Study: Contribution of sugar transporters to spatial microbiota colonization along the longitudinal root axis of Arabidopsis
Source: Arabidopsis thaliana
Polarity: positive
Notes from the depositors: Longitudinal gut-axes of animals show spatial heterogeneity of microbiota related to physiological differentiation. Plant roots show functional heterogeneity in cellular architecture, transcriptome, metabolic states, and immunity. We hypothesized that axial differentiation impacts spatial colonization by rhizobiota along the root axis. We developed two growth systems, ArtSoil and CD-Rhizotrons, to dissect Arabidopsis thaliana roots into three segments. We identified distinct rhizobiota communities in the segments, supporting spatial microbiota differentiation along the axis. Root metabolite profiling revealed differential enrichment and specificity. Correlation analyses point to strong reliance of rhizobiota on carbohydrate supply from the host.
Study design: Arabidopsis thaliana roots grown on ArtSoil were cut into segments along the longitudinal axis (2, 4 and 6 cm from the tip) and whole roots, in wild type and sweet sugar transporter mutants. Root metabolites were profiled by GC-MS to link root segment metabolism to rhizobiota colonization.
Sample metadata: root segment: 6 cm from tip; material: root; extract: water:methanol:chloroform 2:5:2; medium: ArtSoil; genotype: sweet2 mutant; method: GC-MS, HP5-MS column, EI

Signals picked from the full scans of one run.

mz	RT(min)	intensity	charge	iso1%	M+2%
129.0	8.46	7.1e3	-	-	-
109.0	8.46	1.6e3	-	-	-
228.0	8.48	3.1e3	-	-	-
98.1	8.49	3.5e3	-	-	-
125.0	8.49	2.7e3	-	-	-
211.0	8.50	2.6e3	-	-	-
265.0	8.50	1.4e3	-	-	-
171.1	8.50	4.2e3	1	17	-
186.0	8.52	2.0e3	-	-	-
262.1	8.57	8.5e3	1	29	17
114.0	8.57	4.3e3	-	-	-
172.0	8.57	4.1e3	-	-	-
87.0	8.57	3.5e3	-	-	-
188.0	8.57	2.8e3	-	-	-
116.0	8.57	2.1e3	-	-	-
88.0	8.57	1.9e3	-	-	-
158.0	8.57	1.7e3	-	-	-
144.0	8.57	1.9e3	-	-	-
89.0	8.57	1.8e3	-	-	-
259.0	8.58	5.1e3	1	22	11
189.0	8.58	2.8e3	-	-	-
180.0	8.58	2.6e3	-	-	-
271.0	8.58	1.6e3	-	-	-
135.9	8.59	1.3e3	-	-	-
201.1	8.61	3.0e3	1	24	-
232.1	8.62	2.0e3	-	-	-
155.1	8.64	1.1e4	-	-	-
83.1	8.64	7.6e3	-	-	-
112.1	8.64	6.5e3	-	-	-
128.1	8.64	5.2e3	-	-	-
156.1	8.64	5.0e3	-	-	-
111.1	8.64	3.2e3	-	-	-
68.0	8.64	3.0e3	-	-	-
82.0	8.64	2.4e3	-	-	-
154.1	8.64	1.6e3	-	-	-
140.1	8.64	1.5e3	-	-	-
124.9	8.64	1.4e3	-	-	-
173.1	8.64	5.2e3	-	-	-
169.1	8.64	5.0e3	1	20	22
98.1	8.64	4.0e3	-	-	-
